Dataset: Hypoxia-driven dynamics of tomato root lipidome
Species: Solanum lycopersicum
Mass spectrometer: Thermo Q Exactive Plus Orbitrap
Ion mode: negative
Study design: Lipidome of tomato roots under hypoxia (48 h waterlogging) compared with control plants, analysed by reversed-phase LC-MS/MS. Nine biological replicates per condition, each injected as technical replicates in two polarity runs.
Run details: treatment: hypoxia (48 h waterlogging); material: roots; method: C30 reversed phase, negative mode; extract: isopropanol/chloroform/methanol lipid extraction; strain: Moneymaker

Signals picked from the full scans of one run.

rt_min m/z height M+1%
39.55 117.935 4.8e5 -
39.56 117.918 3.3e5 -
39.56 131.914 3.0e5 -
39.56 144.917 8.6e4 -
39.61 117.918 3.1e5 -
39.61 115.916 8.4e4 -
39.63 100.924 3.0e5 -
39.64 147.920 1.9e5 -
39.65 113.925 6.2e5 -
39.65 101.940 2.1e5 -
39.65 144.917 1.1e5 -
39.65 115.915 1.0e5 -
39.65 113.023 7.2e4 -
39.66 117.935 5.1e5 -
39.66 151.988 9.6e4 -
39.70 117.918 3.6e5 -
39.72 115.916 7.6e4 -
39.78 148.938 8.6e4 -
39.78 115.879 8.2e4 -
39.79 113.925 5.6e5 -
39.79 117.935 5.5e5 -
39.79 131.914 3.0e5 -
39.79 115.915 8.7e4 -
39.81 113.925 5.8e5 -
39.81 144.928 9.4e4 -
39.82 134.893 4.7e5 -
39.82 115.880 8.4e4 -
39.87 113.925 5.8e5 -
39.87 131.914 3.3e5 -
39.88 100.924 3.5e5 -
39.89 117.918 3.7e5 -
39.89 115.915 9.3e4 -
39.89 117.935 5.5e5 -
39.89 144.866 7.9e4 -
39.91 148.938 9.5e4 -
39.93 115.879 8.6e4 -
39.94 117.935 5.0e5 -
39.94 101.940 2.2e5 -
39.94 144.916 9.9e4 -
39.94 144.865 8.2e4 -
39.94 103.039 6.8e4 -
39.98 115.915 9.0e4 -
39.99 113.925 6.4e5 -
39.99 101.940 2.4e5 -
39.99 134.920 1.3e5 -
39.99 144.978 8.9e4 -
39.99 115.959 8.9e4 -
40.00 117.935 5.5e5 -
40.00 117.918 3.7e5 -
40.00 100.924 3.6e5 -
40.00 113.023 7.9e4 -
40.03 113.925 6.3e5 -
40.03 115.960 7.9e4 -
40.04 115.915 9.9e4 -
40.04 144.978 7.8e4 -
40.06 115.880 8.4e4 -
40.06 144.867 7.9e4 -
40.07 117.924 1.3e5 -
40.09 144.980 7.4e4 -
40.09 115.961 6.7e4 -
40.11 131.914 3.7e5 -
40.11 130.928 2.1e5 -
40.11 115.915 8.3e4 -
40.14 100.924 3.7e5 -
40.14 207.050 7.4e4 -
40.17 117.918 3.9e5 -
40.17 131.914 3.2e5 -
40.20 115.915 8.9e4 -
40.20 144.865 7.8e4 -
40.22 134.920 1.2e5 -
40.23 100.924 3.9e5 -
40.24 144.917 8.9e4 -
40.28 100.924 3.6e5 -
40.28 130.928 2.2e5 -
40.28 148.938 1.0e5 -
40.28 113.925 5.8e5 -
40.28 115.915 8.3e4 -
40.31 131.914 3.6e5 -
40.31 100.924 3.5e5 -
40.34 101.923 1.1e5 -
40.34 144.916 9.2e4 -
40.36 193.930 8.2e4 -
40.36 113.023 7.0e4 -
40.38 144.979 8.6e4 -
40.38 115.960 8.3e4 -
40.39 147.920 2.0e5 -
40.40 113.925 5.4e5 -
40.40 115.915 8.4e4 -
40.41 100.924 3.5e5 -
40.41 144.917 8.5e4 -
40.41 115.916 8.0e4 -
40.42 115.879 8.3e4 -
40.42 144.866 7.9e4 -
40.44 100.924 3.4e5 -
40.44 144.916 8.6e4 -
40.46 113.925 6.0e5 -
40.46 131.914 3.6e5 -
40.50 117.918 3.3e5 -
40.51 117.935 5.5e5 -
40.54 113.925 5.9e5 -
40.55 115.879 7.7e4 -
40.55 144.866 7.3e4 -
40.56 130.928 2.2e5 -
40.57 100.924 3.6e5 -
40.57 131.914 3.1e5 -
40.59 115.960 8.1e4 -
40.59 144.979 7.8e4 -
40.61 117.935 4.9e5 -
40.64 101.940 2.7e5 -
40.65 144.916 9.8e4 -
40.65 115.915 8.9e4 17
40.65 144.917 8.7e4 -
40.65 117.918 3.4e5 -
40.65 148.938 9.9e4 -
40.65 144.865 8.0e4 13
40.65 115.879 7.8e4 -
40.66 131.914 3.2e5 -
40.70 117.935 5.5e5 -
40.71 130.928 2.2e5 -
40.71 115.916 7.0e4 -
40.73 131.914 3.3e5 -
40.73 115.960 9.2e4 13
40.74 117.918 3.8e5 -
40.77 144.980 7.4e4 -
40.77 115.960 6.9e4 -
40.80 100.924 3.9e5 -
40.80 115.879 8.2e4 -
40.80 144.866 8.0e4 -
40.81 144.977 7.3e4 -
40.84 134.894 3.1e5 -
40.84 115.880 7.5e4 -
40.84 144.867 7.4e4 -
40.86 113.925 6.1e5 -
40.87 115.915 1.0e5 -
40.87 193.930 9.6e4 -
40.88 133.922 5.1e5 -
40.88 117.935 5.0e5 -
40.88 131.914 3.5e5 -
40.88 101.940 2.6e5 -
40.88 134.920 1.3e5 -
40.88 113.023 7.8e4 -
40.89 113.987 1.7e5 -
40.89 144.978 8.0e4 13
40.93 131.914 3.2e5 -
40.95 117.918 3.5e5 -
40.95 144.916 9.4e4 -
40.95 115.916 9.1e4 -
